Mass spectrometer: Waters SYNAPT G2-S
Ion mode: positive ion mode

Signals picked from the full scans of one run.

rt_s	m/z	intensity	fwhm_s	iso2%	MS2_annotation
7	136.061	3.8e2	3	-
11	136.061	3.9e2	2	-
18	194.117	6.3e2	1	-
21	194.117	4.6e2	6	-
29	194.115	5.0e2	2	-
30	136.061	5.6e2	3	-
37	428.034	5.6e2	6	-
41	194.117	4.5e2	5	-
57	124.024	5.6e2	3	-
57	194.117	5.4e2	4	-
58	419.028	5.5e2	10	-
60	529.981	5.1e2	8	-
61	508.000	2.6e3	12	-
63	428.034	6.1e4	7	2
63	450.016	4.7e3	9	-
63	136.061	3.7e3	10	-
63	465.982	9.1e2	8	-
63	348.070	7.3e2	5	-
63	877.041	7.2e2	6	-
63	471.998	6.4e2	13	-
63	410.024	5.8e2	7	-
63	855.063	5.8e2	6	-
68	365.103	5.0e3	5	-
68	381.079	1.3e3	3	-
70	381.076	8.3e2	6	-
76	348.069	5.6e2	4	-
77	280.095	8.3e2	6	-
78	381.080	4.7e2	5	-
81	194.117	5.2e2	7	-
81	136.062	4.2e2	5	-
82	124.024	4.1e2	2	-
92	140.002	3.8e2	1	-
95	410.022	4.1e2	1	-
98	384.567	5.1e2	3	-
98	194.116	5.1e2	3	-
99	410.024	3.8e2	1	-
99	82.998	4.2e2	1	-
103	384.565	4.1e2	5	-
111	256.963	4.0e2	4	-
112	261.127	4.8e2	5	-
117	194.116	5.5e2	9	-
118	261.127	5.2e2	2	-
119	385.064	6.4e2	3	-
119	159.058	8.9e2	6	-
120	403.535	7.0e2	2	-
121	507.998	7.8e2	5	-
121	790.098	4.4e2	4	-
121	261.125	7.4e2	7	-
122	768.118	1.8e3	8	-
122	341.091	5.9e2	2	-
122	384.563	1.9e3	11	-
122	428.034	2.7e3	20	-
123	769.126	3.8e2	6	-
124	508.001	7.6e2	9	-
124	429.038	3.9e2	7	-
125	403.538	5.4e2	2	-
125	256.965	4.0e2	1	-
129	280.098	3.9e2	4	-
129	790.108	4.1e2	2	-
132	136.061	1.6e3	9	-
132	82.998	4.4e2	2	-
136	261.126	4.3e2	9	-
137	82.998	4.5e2	4	-
138	768.124	6.9e2	1	-
142	768.119	5.7e2	2	-
147	384.564	6.5e2	3	-
147	111.091	3.8e2	3	-
147	194.117	5.0e2	3	-
151	82.998	5.0e2	5	-
152	136.062	6.2e2	3	-
158	359.101	4.4e2	2	-
158	280.095	7.2e2	6	-
160	140.002	3.8e2	2	-
163	261.127	5.3e2	1	-
163	280.094	5.8e2	3	-
167	280.094	5.0e2	3	-
168	240.986	4.0e2	1	-
168	214.954	4.0e2	3	-
171	256.963	6.0e2	9	-
172	82.998	5.0e2	2	-
172	428.037	5.0e2	1	-
173	194.117	5.3e2	6	-
181	240.984	4.0e2	2	-
182	124.025	1.1e3	4	-
184	82.998	5.4e2	2	-
188	280.094	7.8e2	3	-
191	140.002	3.9e2	6	-
193	359.101	1.4e3	8	-
193	280.095	6.1e2	7	-
193	261.125	1.4e3	7	-
199	194.117	4.5e2	9	-
199	183.112	4.4e2	9	-
204	256.965	5.0e2	5	-
205	256.963	8.2e2	7	-
205	428.034	4.6e2	1	-
209	194.118	5.7e2	2	-
211	280.095	6.7e2	3	-
212	82.998	6.6e2	7	-
212	256.964	6.6e2	3	-
214	136.062	3.9e2	4	-
225	136.061	3.9e2	6	-
229	194.117	5.4e2	9	-
230	136.061	4.1e2	6	-
234	124.024	1.0e3	5	-
236	150.112	4.3e2	3	-
243	136.062	5.3e2	7	-
244	194.117	5.0e2	23	-
246	82.997	5.4e2	4	-
249	82.998	6.6e2	3	-
250	767.610	7.5e2	10	-
252	768.111	7.9e2	10	-
254	767.110	1.5e3	11	-
258	256.964	9.2e2	8	-
269	280.097	5.0e2	9	-
271	428.034	9.7e2	9	-
272	688.153	3.9e2	9	-
281	136.061	4.4e2	5	-
283	111.091	4.8e2	2	-
291	194.117	4.6e2	4	-
294	82.998	5.2e2	9	-
294	409.967	4.3e2	4	-
297	136.061	3.8e2	12	-
300	341.091	5.2e3	7	6
300	264.061	8.4e2	6	-
300	323.081	4.0e2	6	-
301	363.074	6.2e2	9	-
301	194.117	6.1e2	21	-
304	98.975	4.1e3	358	-
310	280.096	1.0e3	5	-
317	428.037	4.0e2	9	-
321	194.117	5.9e2	16	-
323	261.128	5.4e2	15	-
324	136.061	5.3e2	11	-
326	768.118	5.8e2	12	-
326	428.034	5.8e2	15	-
331	214.953	4.5e2	10	-
344	280.094	6.8e2	5	-
344	128.954	3.8e2	4	-
345	283.174	3.9e2	5	-
345	384.560	4.3e2	4	-
346	124.024	8.1e2	8	-
348	339.227	4.9e2	6	-
350	301.116	4.8e2	6	-
354	124.023	5.0e2	6	-
361	283.175	4.4e2	4	-
362	194.117	7.1e2	12	-
367	384.564	4.6e2	3	-
368	327.199	4.4e2	5	-
369	768.112	5.5e2	3	-
371	271.201	3.9e2	15	-
374	768.119	7.3e2	10	-
376	82.997	4.7e2	6	-
379	256.963	7.0e2	9	-
380	428.032	5.2e2	5	-
385	371.226	4.0e2	10	-
388	271.201	4.9e2	5	-
394	140.002	5.3e2	12	-
399	275.047	8.3e2	14	-
403	415.251	4.0e2	6	-
403	432.277	4.8e2	7	-
407	136.061	5.3e2	8	-
407	768.124	3.9e2	7	-
410	256.963	5.0e2	12	-
410	428.036	4.4e2	13	-
412	170.128	3.8e2	5	-
416	476.303	8.6e2	5	-
424	256.965	4.0e2	8	-
424	520.330	9.3e2	5	-
424	768.115	4.6e2	14	-
432	768.123	6.0e2	5	-
434	768.112	4.5e2	3	-
436	564.357	5.7e2	11	-
437	256.962	6.4e2	8	-
438	384.562	4.4e2	9	-
440	608.379	5.5e2	7	-
441	608.387	4.3e2	6	-
444	428.033	6.0e2	22	-
444	652.407	5.5e2	7	-
448	696.432	6.7e2	6	-
459	194.116	4.8e2	30	-
460	171.148	4.2e2	8	-
465	226.179	7.9e2	7	-
466	266.171	8.2e2	7	-
466	428.034	5.0e2	26	-
471	182.190	7.1e3	12	-	C12H24N+
472	1078.513	5.4e2	11	-
475	210.184	7.2e2	12	-
475	269.221	4.8e2	7	-
476	171.149	4.3e2	12	-
480	759.223	3.8e2	19	-
481	611.300	6.1e2	2	-
482	184.169	1.1e3	7	-
485	309.212	7.1e2	7	-
491	280.095	9.0e2	56	-
492	768.114	8.1e2	10	-
492	627.531	7.7e2	22	-
492	384.562	5.3e2	12	-
495	625.316	1.0e3	9	-
496	256.963	4.0e2	10	-
496	210.184	9.1e2	12	-
